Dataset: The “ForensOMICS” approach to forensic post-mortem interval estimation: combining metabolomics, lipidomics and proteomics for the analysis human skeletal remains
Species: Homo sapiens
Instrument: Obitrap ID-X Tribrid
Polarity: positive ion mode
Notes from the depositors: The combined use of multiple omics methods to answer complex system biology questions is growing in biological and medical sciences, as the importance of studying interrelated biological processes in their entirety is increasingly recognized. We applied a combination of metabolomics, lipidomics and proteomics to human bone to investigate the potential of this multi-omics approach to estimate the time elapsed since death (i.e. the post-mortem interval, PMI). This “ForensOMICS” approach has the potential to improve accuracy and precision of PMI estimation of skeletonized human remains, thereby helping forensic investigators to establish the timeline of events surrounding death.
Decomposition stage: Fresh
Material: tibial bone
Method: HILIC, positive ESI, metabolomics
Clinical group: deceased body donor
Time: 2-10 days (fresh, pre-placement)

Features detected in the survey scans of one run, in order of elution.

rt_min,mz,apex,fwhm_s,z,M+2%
2.62,111.055,7.8e4,5,-,-
2.62,401.238,6.8e4,4,-,-
2.62,279.158,5.2e4,17,-,-
2.63,294.105,3.0e5,4,-,-
2.63,243.133,2.6e5,4,-,-
2.63,256.174,2.3e5,4,-,-
2.63,284.206,2.0e5,4,-,-
2.63,308.121,1.6e5,4,-,-
2.63,333.252,1.4e5,3,-,-
2.63,525.286,1.2e5,6,1,-
2.63,318.299,9.1e4,2,-,-
2.64,410.166,2.5e5,4,-,-
2.64,233.078,1.7e5,3,-,-
2.64,329.315,1.4e5,2,-,-
2.64,752.187,1.2e5,3,-,-
2.64,252.131,1.1e5,4,-,-
2.64,553.117,1.1e5,3,-,-
2.64,494.111,1.1e5,3,-,-
2.64,569.312,8.5e4,4,-,-
2.64,107.070,7.4e4,2,-,-
2.64,129.102,5.0e4,7,-,-
2.65,374.180,5.5e4,3,-,-
2.65,108.055,5.2e4,3,-,-
2.65,358.160,4.9e4,2,-,-
2.66,581.148,3.1e5,5,1,52
2.66,146.059,1.4e5,3,-,-
2.66,115.086,5.2e4,2,-,-
2.67,379.248,2.8e5,4,2,-
2.67,370.735,2.3e5,3,-,-
2.67,517.187,6.9e4,3,-,-
2.67,694.419,5.4e4,9,-,-
2.68,274.273,2.5e5,3,-,-
2.68,872.539,2.5e5,4,1,-
2.68,665.242,2.3e5,2,-,-
2.68,414.761,2.1e5,5,-,-
2.68,603.278,1.8e5,2,-,-
2.68,301.284,1.7e5,3,-,-
2.68,340.209,1.1e5,3,-,-
2.68,316.185,9.9e4,6,-,-
2.68,436.773,9.2e4,4,2,-
2.68,230.247,8.3e4,3,-,-
2.68,282.205,7.8e4,5,-,-
2.68,201.195,6.9e4,3,-,-
2.68,301.186,6.8e4,5,-,-
2.68,606.366,6.4e4,9,-,-
2.68,265.115,6.3e4,6,-,-
2.68,132.101,5.7e4,4,-,-
2.68,277.190,5.4e4,6,-,-
2.68,338.168,4.5e4,3,-,-
2.69,280.226,2.9e5,3,-,-
2.69,300.216,1.5e5,4,-,-
2.69,318.226,1.1e5,4,-,-
2.69,327.007,1.0e5,133,-,-
2.69,309.180,1.0e5,4,-,-
2.69,346.276,8.1e4,11,-,-
2.69,311.168,5.8e4,2,-,-
2.71,560.325,3.0e5,4,1,-
2.71,264.131,2.9e5,4,-,-
2.71,197.128,2.5e5,4,-,-
2.71,960.591,1.2e5,5,1,-
2.71,242.149,1.0e5,3,-,-
2.71,115.050,5.7e4,3,-,-
2.71,921.688,5.3e4,9,-,-
2.71,309.155,4.7e4,4,-,-
2.72,188.200,2.9e5,3,-,-
2.72,736.430,2.6e5,3,1,19
2.72,516.300,2.5e5,4,-,-
2.72,225.122,2.1e5,4,-,-
2.72,916.564,1.8e5,5,1,-
2.72,513.887,1.8e5,8,2,-
2.72,472.274,1.7e5,5,-,-
2.72,780.456,1.6e5,3,1,-
2.72,421.259,1.6e5,3,-,-
2.72,399.245,1.5e5,2,-,-
2.72,798.497,1.3e5,3,-,-
2.72,640.735,1.3e5,5,-,-
2.72,626.395,1.1e5,3,-,-
2.72,444.279,1.1e5,2,-,-
2.72,211.068,1.1e5,2,-,-
2.72,771.049,1.1e5,7,-,-
2.72,189.052,1.0e5,2,-,-
2.72,159.076,1.0e5,3,-,-
2.72,524.707,9.8e4,4,-,-
2.72,540.445,8.6e4,9,-,-
2.72,822.570,8.4e4,5,-,-
2.72,149.023,8.2e4,27,-,-
2.72,428.248,6.9e4,5,-,-
2.72,655.746,6.6e4,7,-,-
2.72,138.066,6.4e4,5,-,-
2.72,466.291,6.0e4,3,-,-
2.72,184.985,5.7e4,10,-,-
2.72,420.404,5.2e4,5,-,-
2.72,685.563,5.1e4,9,-,-
2.72,464.430,5.1e4,8,-,-
2.72,110.060,5.0e4,3,-,-
2.72,844.583,4.5e4,6,-,-
2.73,144.065,7.4e4,4,-,-
2.74,197.164,4.4e4,2,-,-
2.75,198.127,1.0e5,5,-,-
2.75,155.154,9.4e4,3,-,-
2.75,352.147,6.1e4,3,-,-
2.75,362.137,5.5e4,3,-,-
2.76,330.165,2.5e5,3,-,-
2.76,777.541,2.4e5,5,-,-
2.76,212.117,1.9e5,3,-,-
2.76,255.133,1.6e5,3,-,-
2.76,227.138,1.5e5,6,-,-
2.76,349.248,1.4e5,3,-,-
2.76,684.560,1.4e5,7,-,-
2.76,949.719,1.3e5,3,-,-
2.76,482.404,1.3e5,9,-,-
2.76,170.969,1.1e5,4,-,-
2.76,257.149,1.1e5,5,-,-
2.76,700.555,1.0e5,9,-,-
2.76,388.218,8.9e4,2,-,-
2.76,496.420,8.9e4,4,-,-
2.76,298.200,8.8e4,3,-,-
2.76,817.641,8.7e4,4,-,-
2.76,375.223,8.4e4,3,-,-
2.76,907.560,8.4e4,3,2,-
2.76,554.392,8.3e4,6,-,-
2.76,655.412,7.9e4,5,-,-
2.76,318.949,7.7e4,3,-,-
2.76,622.439,7.6e4,9,-,-
2.76,524.450,7.5e4,3,-,-
2.76,280.164,6.5e4,4,-,-
2.76,848.512,6.2e4,6,-,-
2.76,666.128,5.7e4,5,3,-
2.76,624.955,5.6e4,6,-,-
2.76,760.460,5.4e4,8,-,-
2.76,804.486,5.3e4,8,-,-
2.76,185.091,4.6e4,19,-,-
2.76,920.684,1.1e5,3,-,-
2.76,303.202,9.8e4,8,-,-
2.76,593.086,8.1e4,15,-,-
2.76,465.284,7.8e4,3,-,-
2.76,216.195,6.6e4,2,-,-
2.76,651.455,6.1e4,2,-,-
2.76,128.070,5.5e4,5,-,-
2.76,510.318,5.1e4,7,-,-
2.76,408.368,4.7e4,6,-,-
2.76,965.714,4.6e4,5,-,-
2.76,246.242,4.4e4,3,-,-
2.77,199.107,1.1e5,5,-,-
2.77,220.096,1.1e5,3,-,-
2.77,298.139,7.3e4,5,-,-
2.77,833.636,5.2e4,5,-,-
2.77,149.095,5.0e4,6,-,-
2.77,120.080,4.9e4,4,-,-
2.77,690.994,4.7e4,21,-,-
2.77,537.534,4.4e4,9,-,-
2.77,166.122,4.2e4,6,-,-
2.77,331.160,4.1e4,2,-,-
2.78,185.128,2.0e5,4,-,-
2.78,355.258,4.6e4,4,-,-
2.78,173.091,4.5e4,3,-,-
2.78,453.269,4.5e4,4,-,-
2.79,167.106,8.7e4,8,-,-
2.80,427.388,1.3e5,4,1,-
2.80,449.623,1.2e5,3,3,-
2.81,357.176,9.0e4,4,-,-
2.81,290.206,7.9e4,6,-,-
2.81,226.011,6.9e4,4,-,-
2.81,197.091,6.0e4,6,-,-
2.81,285.227,4.3e4,4,-,-
2.82,379.158,5.0e4,3,-,-
2.83,458.623,9.3e4,5,-,-
2.84,410.170,1.9e5,4,1,-
2.84,502.650,7.3e4,5,-,-
2.84,116.070,5.0e4,13,-,-
2.85,507.243,1.5e5,4,-,-
2.85,487.973,1.2e5,5,3,-
2.85,473.298,1.1e5,7,3,-
2.85,250.115,9.9e4,5,-,-
2.85,341.243,7.5e4,5,-,-
2.85,271.164,7.5e4,5,-,-
2.85,242.149,6.5e4,4,-,-
2.85,282.142,6.3e4,5,-,-
2.85,280.126,6.3e4,2,-,-
2.85,441.233,6.0e4,8,-,-
2.85,346.258,5.2e4,4,-,-
2.85,277.115,4.7e4,2,-,-
2.85,297.241,4.4e4,10,-,-
2.85,278.174,4.4e4,4,-,-
2.85,129.102,4.3e4,5,-,-
2.85,902.626,4.3e4,5,-,-
2.85,273.107,4.0e4,2,-,-
2.86,204.122,2.8e5,4,-,-
2.86,228.133,2.5e5,5,-,-
2.86,754.973,1.4e5,5,-,-
2.86,210.123,8.3e4,4,-,-
2.86,258.144,6.5e4,4,-,-
2.88,238.115,2.7e5,4,-,-
2.88,288.216,1.8e5,4,-,-
2.88,244.190,9.0e4,5,-,-
2.88,301.186,4.7e4,3,-,-
2.89,608.383,3.0e5,9,-,-
2.89,219.174,2.1e5,4,-,-
2.89,483.375,2.1e5,8,-,-
2.89,323.168,1.9e5,4,-,-
